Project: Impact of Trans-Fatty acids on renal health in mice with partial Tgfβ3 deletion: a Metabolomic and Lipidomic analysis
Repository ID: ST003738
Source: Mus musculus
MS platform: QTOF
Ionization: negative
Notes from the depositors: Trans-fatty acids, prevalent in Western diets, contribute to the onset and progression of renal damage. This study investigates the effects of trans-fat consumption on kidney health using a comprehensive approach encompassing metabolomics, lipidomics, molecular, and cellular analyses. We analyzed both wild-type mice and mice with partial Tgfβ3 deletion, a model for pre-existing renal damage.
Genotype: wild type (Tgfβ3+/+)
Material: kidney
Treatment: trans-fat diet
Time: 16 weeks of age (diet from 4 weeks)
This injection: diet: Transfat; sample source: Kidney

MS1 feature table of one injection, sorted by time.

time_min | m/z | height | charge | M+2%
0.78 | 471.005 | 1.7e3 | - | -
0.78 | 247.064 | 1.7e3 | - | -
0.78 | 251.059 | 1.7e3 | - | -
0.78 | 389.130 | 1.7e3 | - | -
0.78 | 145.862 | 1.7e3 | - | -
0.78 | 122.895 | 1.6e3 | - | -
0.78 | 271.913 | 1.3e3 | - | -
0.78 | 257.893 | 1.3e3 | - | -
0.78 | 169.871 | 1.3e3 | - | -
0.78 | 224.928 | 1.2e3 | - | -
0.79 | 237.080 | 3.2e3 | - | -
0.79 | 277.122 | 2.7e3 | - | -
0.79 | 570.173 | 2.5e3 | - | -
0.79 | 171.946 | 2.1e3 | - | -
0.79 | 223.928 | 2.1e3 | - | -
0.79 | 559.204 | 2.0e3 | - | -
0.79 | 203.013 | 2.0e3 | - | -
0.79 | 174.908 | 1.9e3 | - | -
0.79 | 182.058 | 1.9e3 | - | -
0.79 | 143.951 | 1.8e3 | - | -
0.79 | 107.907 | 1.6e3 | - | -
0.79 | 233.048 | 1.3e3 | - | -
0.79 | 121.991 | 1.3e3 | - | -
0.79 | 376.066 | 1.3e3 | - | -
0.79 | 182.917 | 1.3e3 | - | -
0.79 | 238.942 | 1.2e3 | - | -
0.79 | 585.982 | 1.1e3 | - | -
0.79 | 660.001 | 1.1e3 | - | -
0.79 | 511.965 | 1.1e3 | - | -
0.79 | 661.998 | 1.1e3 | - | -
0.79 | 327.962 | 1.0e3 | - | -
0.81 | 133.904 | 3.3e3 | - | -
0.81 | 179.941 | 3.1e3 | - | -
0.81 | 232.975 | 3.0e3 | - | -
0.81 | 187.097 | 2.4e3 | - | -
0.81 | 124.875 | 1.9e3 | - | -
0.81 | 173.910 | 1.8e3 | - | -
0.81 | 794.949 | 1.8e3 | - | -
0.81 | 108.932 | 1.5e3 | - | -
0.81 | 439.943 | 1.5e3 | - | -
0.81 | 125.097 | 1.5e3 | - | -
0.81 | 225.020 | 1.5e3 | - | -
0.81 | 257.938 | 1.3e3 | - | -
0.81 | 147.895 | 1.3e3 | - | -
0.81 | 277.973 | 1.3e3 | - | -
0.81 | 207.068 | 1.3e3 | - | -
0.81 | 416.988 | 1.2e3 | - | -
0.81 | 391.995 | 1.2e3 | - | -
0.81 | 446.052 | 1.1e3 | - | -
0.81 | 587.979 | 1.1e3 | - | -
0.81 | 148.981 | 1.0e3 | - | -
0.83 | 93.909 | 2.9e3 | - | -
0.83 | 130.875 | 2.9e3 | - | -
0.83 | 172.867 | 2.8e3 | - | -
0.83 | 211.001 | 2.7e3 | - | -
0.83 | 208.930 | 2.7e3 | - | -
0.83 | 230.986 | 2.5e3 | - | -
0.83 | 134.865 | 1.9e3 | - | -
0.83 | 201.981 | 1.6e3 | - | -
0.83 | 106.990 | 1.6e3 | - | -
0.83 | 102.975 | 1.5e3 | - | -
0.83 | 456.020 | 1.5e3 | - | -
0.83 | 437.947 | 1.4e3 | - | -
0.83 | 298.014 | 1.3e3 | - | -
0.83 | 142.964 | 1.2e3 | - | -
0.83 | 171.103 | 1.1e3 | - | -
0.83 | 132.989 | 1.1e3 | - | -
0.83 | 343.002 | 1.0e3 | - | -
0.83 | 233.948 | 9.8e2 | - | -
0.84 | 372.963 | 3.2e3 | - | -
0.84 | 330.954 | 2.9e3 | - | -
0.84 | 152.979 | 2.7e3 | - | -
0.84 | 521.993 | 2.6e3 | - | -
0.84 | 329.959 | 2.4e3 | - | -
0.84 | 195.067 | 1.9e3 | - | -
0.84 | 357.091 | 1.8e3 | - | -
0.84 | 371.958 | 1.7e3 | - | -
0.84 | 301.934 | 1.7e3 | - | -
0.84 | 255.941 | 1.6e3 | - | -
0.84 | 402.976 | 1.6e3 | - | -
0.84 | 132.906 | 1.4e3 | - | -
0.84 | 334.877 | 1.2e3 | - | -
0.84 | 122.906 | 1.1e3 | - | -
0.86 | 300.049 | 2.8e3 | - | -
0.86 | 256.935 | 1.9e3 | - | -
0.86 | 401.019 | 1.9e3 | - | -
0.86 | 130.992 | 1.8e3 | - | -
0.86 | 514.285 | 1.8e3 | - | -
0.86 | 252.920 | 1.8e3 | - | -
0.86 | 322.044 | 1.8e3 | - | -
0.86 | 132.868 | 1.5e3 | - | -
0.86 | 596.013 | 1.4e3 | - | -
0.86 | 128.960 | 1.3e3 | - | -
0.86 | 333.076 | 1.3e3 | - | -
0.86 | 403.979 | 1.1e3 | - | -
0.86 | 158.941 | 1.0e3 | - | -
0.88 | 138.908 | 3.3e3 | - | -
0.88 | 280.983 | 3.2e3 | - | -
0.88 | 340.995 | 3.1e3 | - | -
0.88 | 354.072 | 2.8e3 | - | -
0.88 | 182.897 | 2.5e3 | - | -
0.89 | 209.086 | 3.2e3 | - | -
0.89 | 217.899 | 3.0e3 | - | -
0.89 | 243.028 | 2.8e3 | - | -
0.89 | 93.035 | 2.8e3 | - | -
0.89 | 409.109 | 2.2e3 | 1 | -
0.89 | 219.897 | 2.0e3 | - | -
0.89 | 272.885 | 1.8e3 | - | -
0.89 | 122.931 | 1.4e3 | - | -
0.89 | 317.082 | 1.3e3 | - | -
0.89 | 120.960 | 1.1e3 | - | -
0.91 | 184.947 | 3.5e3 | - | -
0.91 | 121.029 | 3.4e3 | - | -
0.91 | 228.936 | 3.1e3 | - | -
0.91 | 391.961 | 2.5e3 | - | -
0.91 | 368.088 | 2.5e3 | - | -
0.91 | 260.975 | 2.5e3 | - | -
0.91 | 218.981 | 2.3e3 | - | -
0.91 | 258.946 | 1.8e3 | - | -
0.91 | 290.968 | 1.7e3 | - | -
0.91 | 218.907 | 1.7e3 | - | -
0.91 | 305.942 | 1.6e3 | - | -
0.91 | 236.971 | 1.5e3 | - | -
0.91 | 214.957 | 1.4e3 | - | -
0.91 | 186.941 | 1.4e3 | - | -
0.91 | 229.926 | 1.3e3 | - | -
0.91 | 335.916 | 1.3e3 | - | -
0.91 | 363.946 | 1.3e3 | - | -
0.91 | 292.981 | 1.3e3 | - | -
0.91 | 134.915 | 1.2e3 | - | -
0.91 | 393.959 | 1.2e3 | - | -
0.91 | 539.999 | 1.1e3 | - | -
0.91 | 274.887 | 1.1e3 | - | -
0.93 | 164.929 | 1.9e3 | - | -
0.93 | 346.056 | 1.5e3 | - | -
0.93 | 235.925 | 1.5e3 | - | -
0.93 | 197.061 | 1.4e3 | - | -
0.94 | 210.910 | 2.7e3 | - | -
0.94 | 108.989 | 2.2e3 | - | -
0.94 | 207.832 | 1.8e3 | - | -
0.94 | 261.873 | 1.4e3 | - | -
0.96 | 259.023 | 2.5e3 | - | -
0.96 | 103.951 | 1.8e3 | - | -
0.96 | 165.913 | 1.7e3 | - | -
0.96 | 154.905 | 1.6e3 | - | -
0.96 | 356.840 | 1.4e3 | - | -
0.96 | 312.851 | 1.1e3 | - | -
0.98 | 380.977 | 2.8e3 | - | -
0.98 | 163.897 | 1.6e3 | - | -
0.98 | 192.931 | 1.3e3 | - | -
0.98 | 255.106 | 1.2e3 | - | -
0.98 | 255.909 | 1.1e3 | - | -
0.98 | 323.030 | 1.1e3 | - | -
0.98 | 268.861 | 1.0e3 | - | -
0.99 | 208.840 | 2.6e3 | - | -
0.99 | 230.855 | 1.8e3 | - | -
0.99 | 251.822 | 1.1e3 | - | -
1.01 | 296.820 | 1.5e3 | - | -
1.03 | 558.121 | 3.1e3 | 1 | -
1.03 | 56.944 | 1.1e3 | - | -
1.04 | 344.154 | 1.7e3 | - | -
1.04 | 294.181 | 1.1e3 | - | -
1.04 | 236.105 | 9.9e2 | - | -
1.08 | 196.894 | 2.4e3 | - | -
1.08 | 331.027 | 1.0e3 | - | -
1.09 | 430.974 | 2.1e3 | - | -
1.09 | 297.827 | 9.9e2 | - | -
1.11 | 252.830 | 2.0e3 | - | -
1.11 | 347.093 | 1.6e3 | 1 | -
1.11 | 341.819 | 1.2e3 | - | -
1.13 | 249.153 | 1.1e3 | - | -
1.14 | 180.917 | 1.7e3 | - | -
1.14 | 480.970 | 1.6e3 | - | -
1.14 | 123.005 | 1.5e3 | - | -
1.18 | 290.797 | 9.9e2 | - | -
1.19 | 283.138 | 3.0e3 | - | -
1.19 | 387.287 | 1.2e3 | - | -
1.19 | 337.205 | 1.0e3 | - | -
1.21 | 290.091 | 1.1e3 | - | -
1.23 | 239.904 | 1.1e3 | - | -
1.24 | 144.944 | 2.6e3 | - | -
1.26 | 188.934 | 2.0e3 | - | -
1.26 | 236.968 | 1.1e3 | - | -
1.29 | 224.837 | 1.1e3 | - | -
1.31 | 303.031 | 1.0e3 | - | -
1.33 | 530.966 | 1.4e3 | - | -
1.33 | 340.856 | 1.2e3 | - | -
1.39 | 411.079 | 2.6e3 | - | -
1.39 | 1186.150 | 2.4e3 | 1 | -
1.39 | 56.964 | 1.3e3 | - | -
1.39 | 333.135 | 1.1e3 | - | -
1.44 | 315.255 | 1.8e3 | - | -
1.44 | 340.853 | 1.3e3 | - | -
1.46 | 174.878 | 3.4e3 | - | -
1.46 | 364.800 | 1.5e3 | - | -
1.48 | 221.969 | 1.4e3 | - | -
1.48 | 580.964 | 1.2e3 | - | -
1.48 | 292.999 | 1.0e3 | - | -
1.49 | 570.716 | 1.1e3 | - | -
1.51 | 308.860 | 1.6e3 | - | -
1.51 | 188.948 | 1.2e3 | - | -
1.53 | 221.973 | 1.5e3 | - | -
1.53 | 229.010 | 1.3e3 | - | -
1.56 | 455.105 | 1.6e3 | - | -
1.56 | 1230.176 | 1.3e3 | - | -
1.56 | 313.172 | 1.1e3 | - | -
1.56 | 132.941 | 1.1e3 | - | -
1.56 | 239.906 | 1.1e3 | - | -
1.58 | 119.009 | 9.8e2 | - | -
1.59 | 171.876 | 1.3e3 | - | -
1.59 | 310.985 | 1.1e3 | - | -
1.61 | 147.941 | 2.1e3 | - | -
1.61 | 323.169 | 1.6e3 | - | -
1.61 | 225.917 | 1.2e3 | - | -
1.63 | 295.228 | 1.2e3 | - | -
1.63 | 424.784 | 1.1e3 | - | -
1.63 | 485.139 | 1.1e3 | - | -
1.66 | 499.131 | 1.0e3 | - | -
1.68 | 236.951 | 1.9e3 | - | -
1.68 | 207.920 | 1.8e3 | - | -
1.68 | 225.003 | 1.1e3 | - | -
1.68 | 290.799 | 1.1e3 | - | -
1.69 | 117.936 | 1.3e3 | - | -
1.69 | 492.355 | 1.2e3 | - | -
1.69 | 323.128 | 1.2e3 | - | -
1.69 | 630.963 | 1.0e3 | - | -
1.71 | 694.957 | 1.1e3 | - | -
1.73 | 457.099 | 2.7e3 | - | -
1.74 | 529.305 | 2.3e3 | - | -
1.74 | 248.081 | 2.2e3 | - | -
1.74 | 197.028 | 2.0e3 | - | -
1.74 | 328.186 | 1.1e3 | - | -
1.74 | 573.332 | 1.1e3 | - | -
1.74 | 379.157 | 1.0e3 | - | -
1.76 | 471.115 | 3.1e3 | - | -
1.76 | 184.004 | 1.3e3 | - | -
1.76 | 225.916 | 1.1e3 | - | -
1.78 | 221.972 | 1.5e3 | - | -
1.78 | 285.040 | 1.1e3 | - | -
1.78 | 278.903 | 1.0e3 | - | -
1.79 | 150.915 | 2.4e3 | - | -
1.79 | 192.933 | 1.1e3 | - | -
1.79 | 487.022 | 9.7e2 | - | -
1.81 | 235.925 | 2.2e3 | - | -
1.83 | 310.986 | 1.1e3 | - | -
1.84 | 323.189 | 1.1e3 | - | -
1.84 | 410.793 | 9.7e2 | - | -
1.86 | 556.726 | 1.5e3 | - | -
1.88 | 334.864 | 1.7e3 | - | -
1.89 | 619.289 | 1.4e3 | 1 | -
1.91 | 215.866 | 1.4e3 | - | -
1.91 | 455.790 | 1.4e3 | - | -
1.91 | 439.110 | 1.2e3 | - | -
1.91 | 1214.181 | 1.2e3 | - | -
1.91 | 350.860 | 1.1e3 | - | -
1.93 | 208.917 | 1.3e3 | - | -
1.94 | 119.010 | 1.2e3 | - | -
1.96 | 421.227 | 2.7e3 | 1 | -
1.96 | 292.980 | 1.3e3 | - | -
1.98 | 555.273 | 1.5e3 | - | -
1.98 | 207.976 | 9.7e2 | - | -
1.99 | 208.919 | 1.0e3 | - | -
2.01 | 531.273 | 2.0e3 | - | -
2.01 | 235.925 | 2.0e3 | - | -
2.01 | 292.998 | 1.2e3 | - | -
2.03 | 507.273 | 3.3e3 | 1 | -
2.04 | 393.173 | 1.3e3 | - | -
2.06 | 234.913 | 1.5e3 | - | -
2.06 | 326.832 | 1.4e3 | - | -
2.08 | 221.971 | 1.5e3 | - | -
2.08 | 680.958 | 1.2e3 | - | -
2.09 | 408.789 | 2.8e3 | 1 | -
2.13 | 554.722 | 1.7e3 | - | -
2.13 | 624.204 | 1.1e3 | - | -
2.14 | 327.234 | 1.3e3 | - | -
2.18 | 538.316 | 2.2e3 | 1 | -
2.18 | 299.260 | 1.7e3 | - | -
2.18 | 552.311 | 1.7e3 | 1 | -
2.18 | 568.268 | 1.6e3 | 1 | -
2.18 | 645.200 | 1.1e3 | - | -
2.19 | 279.234 | 2.0e3 | - | -
2.19 | 710.261 | 1.6e3 | 1 | -
2.21 | 734.260 | 1.5e3 | - | -
2.21 | 340.853 | 1.3e3 | - | -
2.21 | 733.253 | 1.1e3 | - | -
2.21 | 709.254 | 1.0e3 | - | -
2.21 | 362.238 | 1.0e3 | - | -
2.23 | 218.980 | 1.1e3 | - | -
2.26 | 127.884 | 1.1e3 | - | -
2.28 | 130.889 | 2.4e3 | - | -
2.28 | 307.195 | 2.0e3 | - | -
2.28 | 211.021 | 1.8e3 | - | -
2.29 | 145.947 | 2.0e3 | - | -
2.29 | 311.963 | 1.4e3 | - | -
2.29 | 624.205 | 1.1e3 | - | -
2.33 | 353.856 | 1.0e3 | - | -
2.33 | 746.133 | 1.0e3 | - | -
2.34 | 600.203 | 3.2e3 | 1 | 24
2.34 | 353.208 | 2.1e3 | - | -
2.34 | 307.969 | 1.1e3 | - | -
2.36 | 237.977 | 9.7e2 | - | -
2.38 | 221.973 | 1.7e3 | - | -
2.38 | 222.973 | 1.0e3 | - | -
2.39 | 614.342 | 1.3e3 | - | -
2.41 | 557.290 | 1.5e3 | - | -
2.41 | 664.256 | 1.1e3 | - | -
2.44 | 469.285 | 2.9e3 | - | -
2.44 | 236.951 | 1.6e3 | - | -
2.44 | 274.862 | 1.1e3 | - | -
2.44 | 683.387 | 1.1e3 | - | -
2.46 | 236.968 | 1.1e3 | - | -
2.48 | 235.925 | 1.9e3 | - | -
2.48 | 485.131 | 1.6e3 | - | -
2.48 | 513.311 | 1.5e3 | - | -
2.54 | 453.788 | 2.9e3 | - | -
2.59 | 417.212 | 1.8e3 | - | -
2.61 | 526.294 | 2.5e3 | 1 | -
2.61 | 351.221 | 1.2e3 | - | -
2.63 | 552.203 | 1.4e3 | - | -
2.63 | 597.305 | 1.3e3 | - | -
2.63 | 558.720 | 9.9e2 | - | -
2.63 | 409.237 | 9.8e2 | - | -
2.64 | 614.347 | 3.2e3 | 1 | -
2.64 | 152.995 | 1.1e3 | - | -
2.66 | 144.959 | 1.1e3 | - | -
2.68 | 255.234 | 1.9e3 | - | -
2.69 | 272.866 | 1.2e3 | - | -
2.71 | 640.256 | 2.6e3 | 1 | -
2.71 | 685.254 | 1.5e3 | - | -
2.71 | 686.259 | 1.3e3 | - | -
2.73 | 666.006 | 1.0e3 | - | -
2.74 | 305.861 | 1.8e3 | - | -
2.74 | 608.319 | 1.2e3 | - | -
2.76 | 378.081 | 1.9e3 | - | -
2.78 | 337.862 | 1.3e3 | - | -
2.81 | 526.294 | 3.2e3 | 1 | -
2.81 | 340.853 | 1.5e3 | - | -
2.83 | 476.777 | 1.2e3 | - | -
2.86 | 455.791 | 1.3e3 | - | -
2.86 | 546.193 | 1.1e3 | - | -
2.88 | 236.950 | 1.4e3 | - | -
2.88 | 192.932 | 1.1e3 | - | -
2.89 | 498.193 | 1.6e3 | 1 | -
2.89 | 310.986 | 1.2e3 | - | -
2.91 | 522.193 | 2.5e3 | 1 | -
2.91 | 528.309 | 1.4e3 | - | -
2.93 | 460.284 | 1.2e3 | - | -
2.94 | 546.282 | 1.1e3 | - | -
2.94 | 623.216 | 1.0e3 | - | -
2.98 | 578.219 | 2.4e3 | 1 | -
2.98 | 119.010 | 1.1e3 | - | -
2.98 | 616.362 | 1.1e3 | - | -
3.01 | 403.049 | 2.2e3 | - | -
3.01 | 271.228 | 1.6e3 | - | -
3.01 | 423.253 | 1.5e3 | - | -
3.03 | 281.249 | 2.0e3 | - | -
3.04 | 435.252 | 1.9e3 | - | -
3.04 | 280.984 | 1.0e3 | - | -
3.04 | 639.397 | 9.7e2 | - | -
3.06 | 622.209 | 1.3e3 | - | -
3.08 | 292.980 | 1.2e3 | - | -
3.11 | 506.326 | 2.6e3 | 1 | -
3.11 | 414.006 | 1.1e3 | - | -
3.13 | 283.009 | 1.2e3 | - | -
3.13 | 152.995 | 1.0e3 | - | -
3.14 | 528.309 | 1.0e3 | - | -
3.16 | 119.010 | 1.3e3 | - | -
3.18 | 365.237 | 1.7e3 | - | -
3.19 | 477.068 | 1.3e3 | - | -
3.23 | 104.929 | 2.0e3 | - | -
3.23 | 474.193 | 1.9e3 | - | -
3.24 | 236.968 | 1.1e3 | - | -
3.26 | 432.280 | 2.3e3 | 1 | -
3.26 | 186.934 | 1.0e3 | - | -
3.28 | 102.975 | 1.5e3 | - | -
3.28 | 699.244 | 1.0e3 | - | -
3.39 | 292.998 | 1.0e3 | - | -
3.46 | 236.952 | 1.8e3 | - | -
3.48 | 221.971 | 1.9e3 | - | -
3.48 | 285.928 | 9.8e2 | - | -
3.51 | 235.925 | 1.7e3 | - | -
3.53 | 527.355 | 1.2e3 | - | -
3.56 | 221.975 | 1.6e3 | - | -
3.58 | 399.148 | 2.0e3 | 1 | -
3.58 | 253.218 | 1.1e3 | - | -
3.58 | 207.976 | 9.9e2 | - | -
3.59 | 132.906 | 1.3e3 | - | -
3.59 | 310.985 | 1.1e3 | - | -
3.63 | 263.866 | 3.0e3 | - | -
3.63 | 545.079 | 1.3e3 | - | -
3.66 | 326.832 | 1.3e3 | - | -
3.76 | 190.887 | 1.3e3 | - | -
3.76 | 207.975 | 9.9e2 | - | -
3.79 | 283.265 | 2.6e3 | - | -
3.79 | 473.164 | 2.2e3 | - | -
3.79 | 548.298 | 1.2e3 | - | -
3.79 | 554.727 | 1.1e3 | - | -
3.79 | 518.161 | 1.0e3 | - | -
3.79 | 144.959 | 1.0e3 | - | -
3.81 | 624.224 | 2.8e3 | 1 | 32
